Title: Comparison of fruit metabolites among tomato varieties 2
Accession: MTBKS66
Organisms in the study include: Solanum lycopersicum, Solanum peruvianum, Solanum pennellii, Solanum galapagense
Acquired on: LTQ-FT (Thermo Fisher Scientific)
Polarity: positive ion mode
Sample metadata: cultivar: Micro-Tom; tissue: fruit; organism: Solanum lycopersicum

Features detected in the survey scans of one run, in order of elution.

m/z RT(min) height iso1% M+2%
810.885 51.84 9.1e3 - -
609.240 51.84 6.5e3 - -
308.001 51.87 2.7e4 - -
778.559 51.87 1.4e4 - -
780.574 51.87 1.4e4 - -
540.939 51.87 1.2e4 - -
1132.745 51.87 9.0e3 - -
732.557 51.87 7.4e3 - -
540.622 51.87 6.0e3 - -
939.608 51.93 2.2e4 - -
378.020 51.93 8.4e3 - -
1123.720 51.93 7.6e3 - -
780.589 51.96 6.8e3 - -
615.500 51.99 4.4e4 - -
1253.541 51.99 1.2e4 - -
235.176 51.99 1.0e4 - -
956.635 52.02 4.1e4 55 -
777.555 52.02 2.7e4 - -
782.559 52.02 1.8e4 - -
783.576 52.02 1.7e4 - -
489.280 52.02 1.2e4 - -
1120.738 52.02 8.6e3 - -
615.488 52.02 8.1e3 - -
810.437 52.02 7.6e3 - -
1102.666 52.02 5.8e3 - -
379.040 52.05 7.1e4 - -
381.036 52.05 2.6e4 - -
553.263 52.05 1.2e4 - -
239.212 52.05 5.1e3 - -
249.206 52.11 1.2e4 - -
1254.543 52.11 8.9e3 - -
780.538 52.17 2.7e4 52 -
540.605 52.17 1.5e4 - -
818.917 52.17 1.1e4 - -
1139.617 52.17 1.1e4 - -
758.538 52.17 8.2e3 - -
378.020 52.26 5.4e3 - -
818.415 52.29 1.4e4 - -
382.030 52.32 1.7e4 - -
1126.694 52.32 9.0e3 - -
782.574 52.35 3.8e4 - -
309.998 52.35 2.7e4 - -
553.264 52.35 1.5e4 76 -
810.938 52.35 8.2e3 - -
236.178 52.35 7.1e3 - -
714.493 52.35 6.8e3 - -
376.023 52.41 5.5e3 - -
610.305 52.47 6.4e3 - -
811.900 52.47 5.5e3 - -
810.886 52.50 7.2e3 - -
308.001 52.56 2.5e4 - -
470.358 52.56 1.1e4 - -
540.939 52.56 1.0e4 - -
810.438 52.59 8.6e3 - -
237.187 52.59 8.4e3 - -
609.240 52.59 8.1e3 - -
380.043 52.59 5.8e3 - -
381.037 52.62 2.8e4 - -
311.995 52.62 5.9e3 - -
378.020 52.62 4.6e3 - -
308.001 52.65 2.6e4 - -
608.269 52.65 8.7e3 - -
1139.616 52.65 8.4e3 73 -
376.050 52.71 6.9e3 - -
610.216 52.71 5.7e3 - -
143.061 52.71 5.0e3 - -
617.424 52.74 7.4e3 - -
610.263 52.77 6.5e3 - -
309.995 52.77 4.4e3 - -
266.233 52.80 1.3e4 - -
810.382 52.80 7.8e3 - -
609.293 52.83 4.3e4 - -
376.023 52.83 5.7e3 - -
540.604 52.86 8.7e3 - -
780.539 52.89 1.5e4 - -
810.437 52.89 7.7e3 - -
609.312 52.89 7.0e3 - -
1120.740 52.89 6.3e3 - -
553.599 52.92 1.2e4 - -
1495.757 52.92 1.1e4 - -
415.199 52.92 1.0e4 - -
1132.746 52.92 1.0e4 69 -
415.449 52.95 7.8e3 - -
742.545 52.98 6.5e3 - -
311.995 53.08 8.8e3 - -
297.291 53.08 7.6e3 - -
1142.670 53.08 7.2e3 - -
271.189 53.08 3.4e3 - -
381.036 53.17 2.2e4 - -
540.604 53.17 9.9e3 - -
812.424 53.17 8.2e3 - -
378.019 53.17 6.0e3 - -
818.416 53.20 1.0e4 - -
810.885 53.20 7.1e3 - -
810.939 53.20 6.0e3 - -
376.023 53.20 4.9e3 - -
540.448 53.23 8.0e3 - -
382.030 53.26 1.4e4 - -
143.061 53.26 8.2e3 - -
811.402 53.26 7.9e3 - -
1118.684 53.26 6.6e3 - -
780.523 53.26 6.5e3 - -
611.278 53.26 5.5e3 - -
376.051 53.30 5.9e3 - -
266.233 53.33 1.1e4 - -
307.998 53.33 5.8e3 - -
810.454 53.33 5.0e3 86 -
1125.692 53.39 3.7e4 - -
380.042 53.39 6.4e3 - -
1123.747 53.42 5.5e3 - -
378.039 53.45 4.0e4 - -
815.511 53.45 1.0e4 - -
1120.736 53.45 5.3e3 - -
1101.661 53.49 6.6e3 - -
236.185 53.52 7.7e4 - -
810.384 53.52 9.2e3 - -
1132.745 53.52 8.9e3 - -
1103.707 53.52 8.0e3 - -
615.501 53.55 3.3e4 39 -
777.556 53.55 2.3e4 45 -
382.030 53.55 1.5e4 - -
799.537 53.55 1.2e4 62 -
377.046 53.55 8.5e3 - -
794.562 53.55 7.7e3 - -
794.583 53.58 7.9e4 46 18
611.277 53.62 6.1e3 - -
381.037 53.65 2.2e4 - -
376.023 53.65 5.2e3 - -
1125.648 53.65 4.5e3 - -
1385.846 53.71 7.3e3 - -
610.215 53.71 6.0e3 - -
282.280 53.77 1.4e4 - -
1254.544 53.77 8.0e3 - -
540.956 53.77 3.9e3 - -
469.348 53.84 1.2e4 - -
540.938 53.84 8.3e3 - -
810.939 53.84 6.9e3 - -
818.918 53.87 8.4e3 - -
1124.646 53.90 1.8e4 51 -
1141.665 53.93 2.2e4 - -
415.199 53.93 1.1e4 - -
415.449 53.93 9.4e3 - -
1133.747 53.93 7.9e3 - -
378.039 54.03 4.1e4 - -
1139.662 54.06 7.2e4 - -
266.233 54.06 9.2e3 - -
810.879 54.06 5.0e3 - -
1123.644 54.09 3.2e4 - -
236.187 54.09 5.0e3 - -
553.598 54.12 1.4e4 - -
309.998 54.15 2.4e4 - -
610.215 54.15 8.4e3 - -
308.001 54.18 2.9e4 - -
964.629 54.18 8.2e3 - -
810.939 54.18 6.5e3 - -
1118.689 54.18 5.4e3 - -
1140.665 54.21 4.9e4 - -
143.060 54.21 6.2e3 - -
378.020 54.28 6.4e3 - -
530.386 54.31 1.3e4 - -
610.304 54.31 6.8e3 - -
810.384 54.31 6.5e3 - -
1126.694 54.34 1.0e4 - -
818.918 54.34 7.1e3 - -
811.402 54.34 6.0e3 - -
608.270 54.37 6.3e3 - -
482.401 54.40 1.7e4 - -
1123.746 54.40 7.6e3 - -
379.043 54.40 5.2e3 - -
1090.678 54.43 1.7e4 61 -
1123.720 54.43 9.3e3 - -
1140.621 54.46 6.6e3 - -
1142.664 54.50 1.2e4 - -
540.604 54.50 8.2e3 - -
309.998 54.56 2.6e4 - -
382.030 54.56 1.3e4 - -
1139.618 54.56 1.2e4 - -
811.404 54.56 1.1e4 - -
780.574 54.56 8.0e3 - -
1167.197 54.56 7.1e3 - -
1101.663 54.56 6.4e3 - -
1120.736 54.56 4.5e3 - -
1133.750 54.59 8.7e3 - -
380.042 54.59 7.3e3 - -
715.540 54.69 1.3e4 - -
1429.107 54.69 1.1e4 - -
1132.745 54.72 1.4e4 - -
235.176 54.72 7.9e3 - -
801.623 54.76 7.3e3 - -
379.030 54.76 3.3e3 - -
714.538 54.79 3.6e4 49 24
714.567 54.79 2.2e4 36 -
1322.835 54.79 1.1e4 - -
397.266 54.79 1.1e4 - -
715.585 54.79 6.5e3 - -
1118.688 54.79 5.1e3 - -
381.036 54.82 2.4e4 - -
309.998 54.82 2.1e4 - -
1428.102 54.82 1.6e4 - -
470.358 54.82 8.3e3 - -
